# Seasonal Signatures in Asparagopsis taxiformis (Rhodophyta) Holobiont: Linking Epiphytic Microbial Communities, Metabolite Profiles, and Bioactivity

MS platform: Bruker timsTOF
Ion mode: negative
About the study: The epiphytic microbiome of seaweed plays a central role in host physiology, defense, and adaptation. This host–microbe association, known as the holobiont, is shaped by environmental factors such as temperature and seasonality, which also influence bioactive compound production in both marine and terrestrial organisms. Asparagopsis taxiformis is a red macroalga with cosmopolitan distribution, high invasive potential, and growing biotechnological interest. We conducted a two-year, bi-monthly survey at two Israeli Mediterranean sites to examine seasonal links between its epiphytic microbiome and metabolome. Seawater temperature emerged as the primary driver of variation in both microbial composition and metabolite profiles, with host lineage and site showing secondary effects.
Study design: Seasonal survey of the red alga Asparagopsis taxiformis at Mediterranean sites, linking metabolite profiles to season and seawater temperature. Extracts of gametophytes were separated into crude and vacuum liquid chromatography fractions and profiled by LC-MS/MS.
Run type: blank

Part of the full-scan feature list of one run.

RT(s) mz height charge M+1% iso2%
361 414.8507 1.6e3 - - -
361 564.7934 1.5e3 - - -
361 368.8836 1.4e3 - - -
361 528.8038 1.3e3 - - -
361 467.8319 1.3e3 - - -
362 373.8850 1.2e3 - - -
368 662.7679 1.2e3 - - -
369 372.8629 1.6e3 - - -
371 474.8476 1.3e3 - - -
373 160.9497 1.5e3 - - -
378 482.8712 1.3e3 - - -
383 640.7796 1.4e3 - - -
383 478.8273 1.2e3 - - -
383 294.1801 1.0e3 - - -
384 372.8635 1.5e3 - - -
384 244.8752 1.3e3 - - -
385 662.7691 1.4e3 - - -
385 564.7942 1.2e3 - - -
389 212.0759 1.6e3 - - -
389 164.9784 1.4e3 - - -
389 160.9498 1.4e3 - - -
390 529.1053 1.4e3 - - -
395 410.8255 1.3e3 - - -
396 217.0036 1.2e3 - - -
397 142.9963 1.4e3 - - -
400 482.8717 1.3e3 - - -
407 450.8271 1.6e3 - - -
408 373.8850 1.4e3 - - -
411 269.2129 1.4e3 - - -
416 580.8131 1.2e3 - - -
421 156.9434 1.1e3 - - -
425 189.9435 1.2e3 - - -
440 368.8845 1.6e3 - - -
440 718.7601 1.2e3 - - -
443 144.9651 1.4e3 - - -
447 244.8754 1.6e3 - - -
450 248.8957 1.2e3 - - -
454 354.8597 1.4e3 - - -
454 384.8756 1.3e3 - - -
463 236.1062 1.1e3 - - -
468 154.9472 1.5e3 - - -
469 248.8956 1.3e3 - - -
476 154.9474 1.4e3 - - -
479 405.1565 1.5e3 - - -
482 354.8597 1.4e3 - - -
493 641.1759 1.7e3 - - -
493 248.8954 1.4e3 - - -
495 144.9651 1.5e3 - - -
497 261.0598 1.3e3 - - -
504 470.2416 1.6e3 - - -
506 236.1052 1.2e3 - - -
512 387.2458 1.1e3 - - -
515 156.9548 1.6e3 - - -
516 403.2886 1.4e3 - - -
516 172.8431 1.3e3 - - -
524 489.2068 1.4e3 - - -
525 495.3671 1.4e3 - - -
525 331.2680 1.3e3 - - -
527 236.1058 1.3e3 - - -
527 413.2697 1.1e3 - - -
530 517.2908 1.6e3 - - -
531 403.2887 1.2e3 - - -
533 466.2260 1.7e3 - - -
535 939.6016 1.4e3 - - -
535 325.2568 1.3e3 - - -
543 421.1489 1.2e3 - - -
545 963.6259 1.3e3 - - -
552 397.2753 1.4e3 - - -
552 345.2821 1.3e3 - - -
552 716.5986 1.2e3 - - -
557 161.1007 1.3e3 - - -
562 448.2397 1.5e3 - - -
567 487.1939 1.6e3 - - -
567 470.2612 1.6e3 - - -
575 383.1753 1.3e3 - - -
580 220.1469 1.4e3 - - -
581 297.2441 1.4e3 - - -
588 457.2584 1.5e3 - - -
588 553.4952 1.4e3 - - -
590 294.1795 1.2e3 - - -
592 495.3177 1.3e3 - - -
595 405.0372 1.5e3 - - -
597 476.2753 1.5e3 - - -
597 496.2827 1.3e3 - - -
597 378.2964 1.2e3 - - -
598 595.4747 1.2e3 - - -
598 953.5962 1.2e3 - - -
602 536.3822 1.5e3 - - -
605 833.3272 1.5e3 - - -
607 126.9224 1.1e3 - - -
609 751.5370 1.5e3 - - -
616 135.8949 1.4e3 - - -
618 665.4899 1.6e3 - - -
620 556.2683 1.3e3 - - -
628 719.1479 1.5e3 - - -
629 523.3385 1.5e3 - - -
629 469.2299 1.4e3 - - -
629 297.2440 1.4e3 - - -
629 814.5250 1.3e3 - - -
631 277.1826 1.5e3 - - -
631 718.8959 1.4e3 - - -
631 977.6412 1.2e3 - - -
631 723.4977 1.2e3 - - -
633 713.4245 1.5e3 - - -
633 719.6418 1.5e3 - - -
633 718.9301 1.5e3 - - -
633 718.8312 1.5e3 - - -
633 171.1391 1.4e3 - - -
633 719.0311 1.4e3 - - -
633 719.8541 1.4e3 - - -
633 555.3104 1.3e3 - - -
633 275.0545 1.2e3 - - -
633 673.2951 1.1e3 - - -
635 721.5004 1.5e3 - - -
635 585.5281 1.3e3 - - -
635 705.4749 1.3e3 - - -
635 489.3802 1.3e3 - - -
637 727.6281 1.6e3 - - -
637 174.0774 1.6e3 - - -
637 631.2887 1.3e3 - - -
641 765.5555 1.5e3 - - -
641 115.9204 1.4e3 - - -
641 614.3315 1.4e3 - - -
641 1174.7633 1.4e3 - - -
641 419.3017 1.3e3 - - -
641 667.3132 1.3e3 - - -
641 736.5274 1.3e3 - - -
641 153.9921 1.2e3 - - -
643 455.2718 1.5e3 - - -
643 410.2657 1.4e3 - - -
643 345.2830 1.3e3 - - -
644 129.0558 1.5e3 - - -
644 130.9928 1.5e3 - - -
646 741.6435 1.4e3 - - -
646 537.3504 1.4e3 - - -
646 694.6360 1.2e3 - - -
648 174.8410 1.6e3 - - -
648 123.9021 1.6e3 - - -
648 115.0762 1.2e3 - - -
650 645.5151 1.6e3 - - -
650 253.0936 1.6e3 - - -
650 320.9985 1.2e3 - - -
652 236.1058 1.5e3 - - -
652 170.8451 1.4e3 - - -
652 749.5432 1.4e3 - - -
652 624.5200 1.4e3 - - -
653 774.6354 1.5e3 - - -
653 614.4981 1.2e3 - - -
653 670.6069 1.1e3 - - -
655 691.5201 1.6e3 - - -
655 671.2970 1.6e3 - - -
655 487.4012 1.3e3 - - -
655 696.6160 1.2e3 - - -
655 570.2850 1.1e3 - - -
656 755.4256 1.4e3 - - -
656 359.2622 1.4e3 - - -
656 653.3579 1.4e3 - - -
656 134.8654 1.3e3 - - -
656 220.1465 1.3e3 - - -
656 680.4524 1.2e3 - - -
656 775.5507 1.1e3 - - -
658 305.0029 1.3e3 - - -
658 325.1851 1.3e3 - - -
658 682.6303 1.2e3 - - -
660 556.2692 1.5e3 - - -
660 666.3025 1.5e3 - - -
660 717.5731 1.4e3 - - -
660 468.2336 1.2e3 - - -
660 586.3624 1.2e3 - - -
662 850.6181 1.6e3 - - -
662 345.2830 1.4e3 - - -
662 538.3949 1.2e3 - - -
664 435.2991 1.3e3 - - -
664 395.3894 1.2e3 - - -
665 779.5722 1.6e3 - - -
665 722.6375 1.1e3 - - -
667 840.4780 1.5e3 - - -
667 423.4207 1.5e3 - - -
667 747.5433 1.4e3 - - -
668 1135.5646 1.6e3 - - -
668 639.5206 1.5e3 - - -
668 294.1796 1.4e3 - - -
668 682.5494 1.3e3 - - -
668 523.3380 1.2e3 - - -
669 667.5830 1.7e3 - - -
669 125.9001 1.5e3 - - -
672 607.4562 1.5e3 - - -
675 665.5360 1.6e3 - - -
675 409.4054 1.4e3 - - -
677 824.6467 1.6e3 - - -
677 581.4343 1.4e3 - - -
678 717.4735 1.5e3 - - -
680 732.2934 1.3e3 - - -
694 150.8871 1.6e3 - - -
695 152.8839 1.5e3 - - -
695 134.8657 1.2e3 - - -
696 256.9230 1.4e3 - - -
698 290.9037 1.6e3 - - -
699 380.8482 1.6e3 - - -
699 438.8186 1.1e3 - - -
